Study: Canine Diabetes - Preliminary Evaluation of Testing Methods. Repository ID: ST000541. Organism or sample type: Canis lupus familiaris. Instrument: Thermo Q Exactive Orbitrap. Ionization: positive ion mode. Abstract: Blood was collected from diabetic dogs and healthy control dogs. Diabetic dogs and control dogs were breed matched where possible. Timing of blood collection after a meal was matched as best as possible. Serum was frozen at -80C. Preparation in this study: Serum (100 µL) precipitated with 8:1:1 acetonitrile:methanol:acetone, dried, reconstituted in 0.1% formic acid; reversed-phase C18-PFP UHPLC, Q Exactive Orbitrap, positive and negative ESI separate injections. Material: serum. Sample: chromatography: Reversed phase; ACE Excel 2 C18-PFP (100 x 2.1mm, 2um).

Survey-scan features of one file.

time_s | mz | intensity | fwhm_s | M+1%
50 | 231.0102 | 7.6e5 | 3 | -
50 | 134.0445 | 6.4e5 | 2 | -
50 | 172.9561 | 3.8e5 | 12 | -
50 | 155.1063 | 2.9e5 | 16 | -
50 | 111.0803 | 2.7e5 | 17 | -
50 | 204.0293 | 2.5e5 | 2 | -
50 | 102.5124 | 1.7e5 | 1 | -
50 | 191.1496 | 1.1e6 | 2 | -
50 | 139.5307 | 1.1e6 | 7 | -
50 | 133.0493 | 6.1e5 | 4 | -
50 | 191.0179 | 4.2e5 | 3 | -
50 | 205.0813 | 3.8e5 | 2 | -
50 | 83.0491 | 2.6e5 | 7 | -
50 | 388.1070 | 2.6e5 | 4 | -
50 | 228.1069 | 2.4e5 | 2 | -
51 | 130.5255 | 5.5e5 | 6 | -
51 | 200.0226 | 3.7e5 | 2 | -
51 | 247.1395 | 1.7e5 | 1 | -
51 | 159.0618 | 5.2e5 | 2 | -
51 | 114.0549 | 4.4e5 | 9 | -
51 | 160.0341 | 4.1e5 | 2 | -
51 | 109.1010 | 2.9e5 | 16 | -
51 | 152.0424 | 2.7e5 | 2 | -
51 | 188.1751 | 1.9e5 | 2 | -
51 | 263.0728 | 1.8e5 | 2 | -
51 | 231.1333 | 1.4e6 | 2 | 11
51 | 119.0697 | 7.0e5 | 2 | -
51 | 139.1114 | 2.6e5 | 16 | -
51 | 131.9296 | 2.4e5 | 6 | -
51 | 112.0503 | 2.4e5 | 2 | -
51 | 165.0754 | 2.3e5 | 4 | -
51 | 185.1532 | 1.9e5 | 15 | -
51 | 245.1236 | 1.9e5 | 1 | -
51 | 211.0430 | 1.1e6 | 2 | -
51 | 134.0266 | 7.8e5 | 2 | -
51 | 111.0439 | 4.7e5 | 19 | -
51 | 151.0391 | 4.1e5 | 5 | -
51 | 117.5359 | 3.8e5 | 2 | -
51 | 335.0933 | 3.6e5 | 2 | -
51 | 374.1519 | 1.8e5 | 1 | -
